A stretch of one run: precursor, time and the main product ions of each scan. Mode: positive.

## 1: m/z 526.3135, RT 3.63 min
m=526.314 i=100
m=384.246 i=75
m=299.143 i=31
m=400.278 i=26
m=421.246 i=23
m=385.249 i=20
m=399.270 i=19
m=508.304 i=18
m=480.322 i=15
m=185.078 i=13

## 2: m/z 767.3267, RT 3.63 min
m=287.142 i=100
m=299.142 i=69
m=442.223 i=58
m=144.058 i=29
m=145.038 i=22
m=288.145 i=22
m=443.227 i=22
m=300.146 i=21
m=158.074 i=12
m=308.079 i=12

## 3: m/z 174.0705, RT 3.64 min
m=131.048 i=100
m=130.041 i=80
m=144.058 i=21
m=146.074 i=18
m=143.050 i=9
m=132.052 i=7
m=172.055 i=7
m=145.065 i=6
m=103.027 i=3
m=174.071 i=2

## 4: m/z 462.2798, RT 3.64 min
m=462.281 i=100
m=168.056 i=82
m=299.143 i=21
m=144.058 i=19
m=95.032 i=19
m=348.207 i=17
m=391.289 i=14
m=172.055 i=13
m=285.126 i=12
m=158.075 i=12

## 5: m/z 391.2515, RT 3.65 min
m=198.167 i=100
m=132.057 i=83
m=178.066 i=74
m=84.051 i=63
m=213.059 i=23
m=277.141 i=22
m=72.049 i=21
m=144.058 i=15
m=199.170 i=13
m=133.060 i=10

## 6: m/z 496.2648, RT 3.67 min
m=391.288 i=100
m=496.268 i=85
m=450.364 i=72
m=246.134 i=45
m=369.258 i=28
m=113.045 i=27
m=392.292 i=25
m=370.265 i=22
m=451.367 i=19
m=95.032 i=18

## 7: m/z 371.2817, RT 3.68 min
m=212.184 i=100
m=98.068 i=91
m=86.067 i=48
m=155.096 i=37
m=201.105 i=27
m=257.171 i=26
m=144.079 i=22
m=213.186 i=14
m=172.055 i=13
m=183.165 i=12

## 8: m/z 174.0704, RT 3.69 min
m=131.048 i=100
m=130.041 i=82
m=146.074 i=18
m=144.058 i=15
m=132.052 i=7
m=145.065 i=6
m=143.049 i=4
m=172.055 i=3
m=103.027 i=2

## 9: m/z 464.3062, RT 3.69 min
m=464.307 i=100
m=170.072 i=78
m=168.056 i=74
m=391.289 i=20
m=95.032 i=19
m=462.283 i=17
m=299.143 i=16
m=126.078 i=13
m=144.058 i=9
m=141.104 i=8

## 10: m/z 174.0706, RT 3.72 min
m=131.048 i=100
m=130.041 i=99
m=144.057 i=37
m=146.073 i=16
m=143.050 i=11
m=172.056 i=9
m=159.045 i=9
m=132.053 i=8
m=145.064 i=7
m=103.027 i=5

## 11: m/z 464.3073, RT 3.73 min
m=464.307 i=100
m=168.056 i=85
m=188.088 i=19
m=95.032 i=19
m=391.289 i=13
m=169.059 i=7
m=158.075 i=7
m=124.062 i=6
m=141.104 i=5
m=299.143 i=3

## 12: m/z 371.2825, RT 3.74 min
m=144.058 i=100
m=212.183 i=69
m=98.069 i=63
m=86.067 i=49
m=185.079 i=36
m=299.140 i=36
m=155.095 i=30
m=158.074 i=26
m=182.098 i=22
m=127.008 i=21

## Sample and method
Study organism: Several mushrooms species
Mass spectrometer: impact HD
Material: mushroom fruiting body tissue
Setting: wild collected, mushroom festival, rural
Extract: methanol
Dataset: Mount Pisgah Mushrooms 2019 Samples
Repository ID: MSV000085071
